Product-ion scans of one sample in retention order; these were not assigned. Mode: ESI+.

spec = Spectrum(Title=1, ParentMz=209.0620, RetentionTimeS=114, mzs=np.array([66.047,77.040,91.051,92.057,104.050,105.029,105.035,106.034,111.078,118.065,118.074,120.083,121.091,122.103,123.065,127.965,131.074,135.106,136.093,136.114,138.091,146.064,150.095,151.087,163.086,164.104,173.110,192.074]), intensities=np.array([11.7,59.7,8.6,12.0,16.9,61.3,100.0,11.9,7.6,10.8,22.0,14.8,78.2,10.8,8.9,11.0,17.3,7.4,6.6,7.1,24.1,11.2,11.0,8.7,7.1,58.2,6.7,8.9]))

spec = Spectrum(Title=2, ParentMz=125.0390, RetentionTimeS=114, mzs=np.array([56.051,56.054,70.067,77.039,77.046,79.017,79.050,80.046,81.045,81.057,82.034,82.052,82.060,83.038,84.023,84.045,84.050,95.064,95.070,97.087,99.060,108.073,109.051,109.078]), intensities=np.array([24.5,46.5,22.1,45.4,81.4,26.7,23.3,32.6,26.7,25.6,100.0,22.1,62.8,37.2,24.4,30.2,30.2,23.3,29.1,77.2,23.3,32.6,27.9,32.6]))

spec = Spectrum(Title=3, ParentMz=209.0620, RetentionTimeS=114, mzs=np.array([77.039,91.056,104.055,105.034,105.039,108.083,110.061,112.075,112.082,118.065,121.089,121.097,122.099,124.077,124.085,131.075,135.061,137.078,138.089,146.059,146.094,150.088,151.089,164.075,164.103,164.111,166.087,191.125]), intensities=np.array([24.0,22.2,4.9,100.0,38.9,4.9,5.6,7.4,7.4,6.0,28.5,6.5,9.3,8.0,5.8,10.4,5.4,6.2,6.4,5.2,14.1,9.0,5.3,10.9,15.8,42.1,6.1,5.0]))

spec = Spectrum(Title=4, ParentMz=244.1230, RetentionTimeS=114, mzs=np.array([79.053,82.067,83.089,84.045,85.081,88.992,96.046,97.026,97.031,97.038,98.059,98.091,98.096,112.081,114.051,115.037,115.047,116.074,126.059,127.039,134.096,138.062,144.070,146.099,152.124,158.086,182.115,226.155]), intensities=np.array([13.1,13.7,53.1,13.1,16.7,17.6,20.2,25.9,46.4,12.7,11.6,14.5,11.9,16.7,11.3,20.8,36.3,17.0,28.0,51.5,25.3,12.5,100.0,14.0,14.0,16.4,32.8,22.4]))

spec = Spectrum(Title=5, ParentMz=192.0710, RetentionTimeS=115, mzs=np.array([65.041,77.038,77.043,91.056,92.056,104.048,105.030,105.067,106.065,118.063,118.069,121.083,121.089,121.095,122.095,122.105,130.064,131.073,132.075,132.083,145.091,146.098,147.106,148.112,164.107,174.093,174.133,175.097]), intensities=np.array([8.7,8.5,10.6,44.9,5.8,13.0,5.2,5.2,13.0,6.6,18.4,6.6,10.8,15.1,17.3,8.7,16.5,100.0,11.1,6.9,5.4,69.7,9.1,14.2,5.1,30.1,7.5,5.4]))

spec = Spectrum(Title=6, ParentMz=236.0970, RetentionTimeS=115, mzs=np.array([95.063,106.061,108.082,122.100,124.079,124.116,130.063,132.082,134.097,135.088,135.101,135.109,136.071,136.086,144.078,148.074,148.089,148.109,152.067,152.084,159.110,160.074,160.115,162.088,178.087,179.092,188.117,189.100]), intensities=np.array([6.7,8.2,18.2,32.3,14.2,7.9,6.2,9.7,24.8,8.2,5.6,9.4,5.8,9.3,10.4,6.3,6.4,5.8,5.6,5.7,7.5,8.7,8.6,6.4,100.0,19.3,5.7,5.6]))

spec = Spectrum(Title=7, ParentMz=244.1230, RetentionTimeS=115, mzs=np.array([68.051,69.033,79.060,80.051,81.074,83.087,84.044,84.048,96.045,97.026,97.034,98.034,98.098,100.113,112.060,112.118,114.057,115.039,115.058,125.058,126.058,130.046,144.068,144.081,162.076,165.124,170.101,182.125]), intensities=np.array([14.9,17.6,18.5,22.7,15.2,18.5,50.5,20.0,25.8,89.8,50.2,15.9,77.4,26.4,21.2,43.7,37.9,19.7,20.0,15.8,44.3,19.7,100.0,14.0,20.9,20.9,24.9,23.7]))

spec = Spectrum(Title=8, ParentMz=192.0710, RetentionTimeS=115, mzs=np.array([77.038,77.046,79.058,91.056,104.051,105.034,107.076,115.054,118.066,118.073,120.081,121.089,122.097,122.105,123.101,130.064,130.070,131.074,132.080,134.098,145.088,146.095,147.101,148.113,149.124,174.084,174.090,175.099]), intensities=np.array([9.0,8.4,5.3,28.7,14.7,10.2,7.7,4.8,12.9,7.1,16.5,15.1,32.7,6.7,6.2,9.7,9.0,100.0,7.2,4.7,5.5,49.3,9.9,12.9,5.6,5.0,14.4,6.7]))

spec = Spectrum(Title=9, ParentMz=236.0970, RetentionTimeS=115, mzs=np.array([106.069,107.075,108.086,109.081,116.056,120.076,120.085,122.094,122.099,132.080,134.096,139.111,146.061,147.089,148.078,149.082,156.089,157.095,166.093,172.086,172.127,174.059,176.112,177.063,178.086,179.089,190.125,218.116]), intensities=np.array([6.8,12.9,5.6,9.3,15.8,6.1,12.2,5.6,5.5,9.0,13.5,5.6,6.8,7.6,9.9,5.6,7.1,13.8,12.9,5.5,7.5,6.5,8.6,6.0,100.0,13.4,5.9,9.9]))

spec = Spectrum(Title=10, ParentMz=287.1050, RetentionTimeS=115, mzs=np.array([75.034,88.083,98.059,104.106,110.063,110.082,116.071,116.077,123.104,124.074,128.069,128.079,129.068,133.073,136.053,136.079,142.082,142.091,154.059,154.066,155.067,168.079,172.104,186.085,186.097,197.135,240.119,269.171]), intensities=np.array([19.4,12.0,11.5,100.0,17.0,12.0,11.2,11.1,14.6,11.8,14.5,12.6,14.4,11.2,20.6,13.9,10.8,10.5,13.9,24.7,13.2,31.3,16.7,54.1,10.7,12.7,15.1,12.9]))

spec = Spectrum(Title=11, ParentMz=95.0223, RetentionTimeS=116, mzs=np.array([50.014,51.024,74.014,77.037,77.045,78.048]), intensities=np.array([5.7,18.7,4.1,100.0,31.5,9.5]))

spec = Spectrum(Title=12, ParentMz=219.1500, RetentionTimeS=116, mzs=np.array([70.070,91.051,91.061,95.028,96.088,117.073,118.066,118.919,120.082,121.086,122.101,123.076,124.077,134.094,134.101,144.049,145.089,148.086,148.111,152.062,158.099,160.094,160.115,162.098,174.136,177.147,201.049,202.055]), intensities=np.array([4.6,6.2,4.0,6.3,6.6,4.4,6.3,6.3,100.0,8.7,7.0,5.5,5.3,6.6,4.8,10.6,22.4,8.4,5.0,4.2,6.0,4.2,33.0,7.3,5.1,7.5,4.0,6.3]))

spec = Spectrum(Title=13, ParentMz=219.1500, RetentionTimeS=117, mzs=np.array([72.041,77.042,93.072,96.082,98.027,103.056,104.065,107.071,112.992,119.093,120.082,121.082,122.095,122.105,124.083,136.073,141.008,145.087,146.095,147.103,148.108,156.107,159.062,160.113,176.118,201.053,202.123,205.103]), intensities=np.array([4.9,7.3,10.9,4.5,5.1,4.7,4.0,7.7,4.1,4.1,100.0,9.6,6.0,4.5,5.4,4.4,4.1,15.3,7.7,5.9,4.1,5.7,4.8,29.2,5.8,4.8,4.8,5.9]))

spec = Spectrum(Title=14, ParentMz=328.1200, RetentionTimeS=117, mzs=np.array([68.056,109.073,112.117,131.088,142.909,145.062,153.099,164.067,180.109,195.098,195.107,207.072,207.080,210.133,224.093,224.106,228.101,228.130,232.104,236.142,237.127,264.131,265.124,282.146,283.164,283.182,293.117,311.120]), intensities=np.array([13.8,13.3,16.1,15.7,14.0,21.6,24.2,17.7,13.3,13.3,15.2,24.4,67.2,14.2,17.7,23.9,29.2,15.7,12.9,19.9,17.9,17.7,33.4,100.0,18.1,13.1,17.5,14.8]))

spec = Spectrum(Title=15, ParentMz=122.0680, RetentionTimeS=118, mzs=np.array([77.039,79.055,80.053,81.069,92.049,94.067,106.065,107.073,108.077,120.081]), intensities=np.array([66.4,87.9,3.1,7.6,4.7,5.8,100.0,81.6,4.4,33.0]))

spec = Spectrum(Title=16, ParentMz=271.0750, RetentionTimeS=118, mzs=np.array([98.059,108.043,112.037,112.047,112.080,114.070,121.082,122.061,123.100,124.076,125.072,137.047,138.053,138.063,150.055,150.065,151.054,152.073,153.074,167.080,168.035,171.116,196.057,196.067,203.037,226.131,242.132,253.159]), intensities=np.array([21.2,22.8,13.3,21.2,20.6,13.9,20.9,71.1,21.2,20.6,16.0,14.1,88.1,33.6,100.0,21.3,14.4,18.2,13.6,35.4,19.8,14.4,44.4,32.6,13.3,13.6,24.4,14.1]))

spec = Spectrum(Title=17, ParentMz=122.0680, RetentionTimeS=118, mzs=np.array([77.039,78.042,79.054,80.059,81.071,92.050,106.065,107.074,108.078,120.082]), intensities=np.array([71.9,3.1,83.7,5.7,6.5,3.1,100.0,76.4,5.6,33.2]))

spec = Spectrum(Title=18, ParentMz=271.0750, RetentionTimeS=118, mzs=np.array([102.057,109.065,110.064,111.976,112.042,114.057,116.074,122.063,136.041,137.084,138.054,139.052,150.054,150.065,159.110,164.988,167.084,168.028,179.128,181.104,183.118,196.058,196.070,209.126,211.108,221.807,226.071,254.152]), intensities=np.array([10.1,12.9,9.5,9.1,9.1,10.1,21.0,37.3,9.7,9.1,69.3,19.7,100.0,14.8,11.6,12.2,17.7,10.1,12.3,10.7,10.7,27.2,14.2,9.3,10.7,11.8,18.8,9.9]))

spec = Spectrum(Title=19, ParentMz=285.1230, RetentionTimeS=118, mzs=np.array([70.070,93.058,95.046,96.057,107.090,110.070,112.080,115.058,122.080,122.101,125.062,126.094,128.075,128.091,138.069,145.063,148.109,152.081,152.089,153.090,153.118,162.058,164.078,167.121,175.131,184.109,193.114,210.114]), intensities=np.array([11.4,11.4,14.5,11.6,11.8,22.5,11.1,10.9,13.4,13.2,11.1,56.1,11.1,24.2,11.4,16.5,10.6,100.0,56.1,14.5,12.4,10.6,15.8,14.5,13.4,31.5,12.1,20.4]))

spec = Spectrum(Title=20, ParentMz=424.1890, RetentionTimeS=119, mzs=np.array([116.077,120.062,134.081,145.054,162.075,183.114,202.118,226.141,226.152,234.123,234.157,241.075,244.156,245.156,255.174,261.173,262.163,282.132,290.125,290.148,370.178,388.191,406.207,406.225,407.179,407.211]), intensities=np.array([7.3,3.1,4.9,4.2,3.6,3.0,5.3,10.5,6.7,4.1,6.6,3.5,100.0,7.5,6.0,3.9,8.0,3.2,4.3,6.2,3.4,3.3,26.4,12.2,3.8,11.9]))

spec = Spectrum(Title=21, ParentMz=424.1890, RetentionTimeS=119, mzs=np.array([70.065,123.082,145.058,146.095,160.085,180.083,199.066,221.121,226.143,244.154,245.158,262.164,276.172,307.130,325.140,336.199,368.143,380.230,388.195,406.208,407.207]), intensities=np.array([3.8,3.5,4.4,3.8,3.2,3.3,4.7,3.0,19.5,100.0,9.0,11.4,4.4,3.6,4.6,3.1,3.8,3.5,12.6,17.0,5.5]))

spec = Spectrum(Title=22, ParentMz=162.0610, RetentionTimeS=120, mzs=np.array([77.036,77.044,79.053,79.058,79.063,89.034,91.053,93.047,93.074,105.034,106.062,106.069,107.062,115.062,116.051,118.067,119.062,120.081,121.091,131.074,132.080,134.096,135.069,135.106,146.092,146.100,147.091,147.109]), intensities=np.array([27.8,12.6,12.8,9.1,17.8,7.2,5.6,4.7,10.2,35.2,21.9,27.1,8.1,18.1,9.0,15.1,7.9,5.3,4.7,4.9,14.7,100.0,4.7,45.8,23.8,26.8,7.9,12.8]))

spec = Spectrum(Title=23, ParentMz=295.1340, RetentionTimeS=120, mzs=np.array([84.083,120.084,121.085,128.070,133.082,134.094,138.053,139.059,150.061,162.087,164.069,164.117,166.097,173.094,175.037,181.131,194.119,197.098,206.066,207.082,218.069,218.078,225.115,236.074,249.165,250.113,250.142,254.091]), intensities=np.array([55.9,89.6,42.4,43.8,45.8,39.1,37.7,39.7,64.6,64.7,54.0,54.6,38.4,40.4,54.6,39.1,64.0,38.4,62.7,42.4,67.9,44.2,39.1,43.8,100.0,42.7,41.8,90.9]))

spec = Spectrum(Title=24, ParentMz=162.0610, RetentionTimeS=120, mzs=np.array([65.045,77.034,77.043,79.054,81.058,89.039,91.049,94.074,95.060,95.068,103.058,105.033,105.040,106.066,107.062,118.064,120.081,121.087,121.094,131.077,132.077,132.118,133.081,134.097,135.092,135.102,146.092,146.101]), intensities=np.array([3.8,8.6,18.7,12.0,3.9,5.0,4.9,5.8,3.9,6.9,3.9,7.4,8.1,27.2,6.8,8.7,16.6,8.8,6.4,8.8,7.9,3.9,5.9,100.0,4.8,5.5,14.1,28.6]))

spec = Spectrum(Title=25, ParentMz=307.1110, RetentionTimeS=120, mzs=np.array([95.050,97.064,100.112,112.114,131.060,137.107,146.058,158.096,159.070,161.072,172.083,174.049,175.031,186.031,187.093,188.083,188.091,189.091,190.095,202.089,204.103,206.085,210.075,211.112,236.128,246.125,261.168,264.162]), intensities=np.array([3.3,3.3,5.2,4.0,5.0,3.4,5.3,4.9,3.2,6.7,3.3,3.1,3.5,4.9,4.4,100.0,25.3,60.8,13.5,3.9,3.2,3.3,4.0,3.4,5.0,3.2,5.7,3.3]))

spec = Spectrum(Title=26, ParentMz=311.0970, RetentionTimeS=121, mzs=np.array([110.070,119.048,123.045,125.078,126.059,130.050,130.056,136.073,147.046,148.054,163.099,165.052,165.063,168.119,192.108,202.095,206.121,221.093,222.109,229.141,235.110,237.135,248.132,266.156,276.201,294.149,294.160,295.136]), intensities=np.array([17.3,16.4,74.3,14.9,20.3,18.2,13.6,100.0,34.4,35.3,17.0,46.6,18.0,15.5,13.9,14.3,13.4,46.7,23.1,14.9,24.9,14.0,14.6,28.2,14.0,14.6,33.7,14.6]))

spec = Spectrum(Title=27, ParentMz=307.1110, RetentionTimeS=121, mzs=np.array([87.074,98.030,106.063,116.053,119.050,121.099,122.072,131.054,131.064,132.080,134.995,146.058,148.089,149.090,161.075,162.050,162.093,164.068,188.082,189.090,192.104,204.099,215.118,221.131,236.133,243.116,289.082,290.192]), intensities=np.array([10.8,8.6,6.8,7.5,7.4,10.4,8.1,7.7,11.9,7.0,6.8,7.9,9.2,10.1,33.4,7.2,6.8,6.8,100.0,48.4,7.0,9.6,11.9,14.2,10.0,8.3,7.5,9.5]))

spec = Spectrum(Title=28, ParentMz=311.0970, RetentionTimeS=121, mzs=np.array([84.047,91.059,110.105,118.057,119.055,123.045,136.073,136.081,137.116,146.109,152.079,154.129,164.102,165.054,165.063,180.072,207.147,225.124,238.118,248.090,248.101,251.139,252.128,255.142,266.119,266.145,294.186,294.232]), intensities=np.array([36.0,22.3,15.7,16.1,27.6,56.1,100.0,41.4,27.9,35.6,45.9,17.2,19.9,50.7,16.5,17.3,19.6,16.3,29.4,14.3,17.2,27.0,20.2,13.7,17.8,19.5,19.9,26.7]))

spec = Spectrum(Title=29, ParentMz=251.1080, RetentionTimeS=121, mzs=np.array([106.064,119.049,120.080,120.089,121.091,122.097,134.097,134.105,135.103,136.109,136.119,137.108,144.080,145.092,147.045,147.055,149.116,150.090,160.110,161.108,162.129,172.111,188.105,189.140,205.134,206.123,207.121,233.129]), intensities=np.array([9.9,16.0,15.0,10.2,26.7,63.5,40.5,14.4,12.9,53.4,50.8,12.3,10.2,31.3,26.3,12.2,9.8,20.7,28.6,12.4,63.4,18.4,12.0,14.1,100.0,23.7,11.4,18.0]))

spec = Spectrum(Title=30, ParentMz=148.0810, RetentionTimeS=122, mzs=np.array([77.034,77.043,78.042,79.056,79.061,81.072,88.979,91.056,93.050,93.076,94.070,106.060,106.066,107.070,108.078,117.066,120.078,120.087,120.092,121.076,121.089,130.084,131.079,132.068,132.082,133.070,133.084,134.048]), intensities=np.array([26.4,100.0,22.9,31.9,40.6,18.1,38.2,48.7,32.6,26.7,34.0,39.6,22.9,61.0,36.8,28.2,26.9,88.4,33.3,28.5,54.2,32.6,19.4,34.0,37.5,19.4,87.4,26.4]))

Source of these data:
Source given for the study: cover crops
Preparation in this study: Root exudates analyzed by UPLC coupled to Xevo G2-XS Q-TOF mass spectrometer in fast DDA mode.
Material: root exudate
Title: CoverCrop RootExudates LCMS/MS DDA
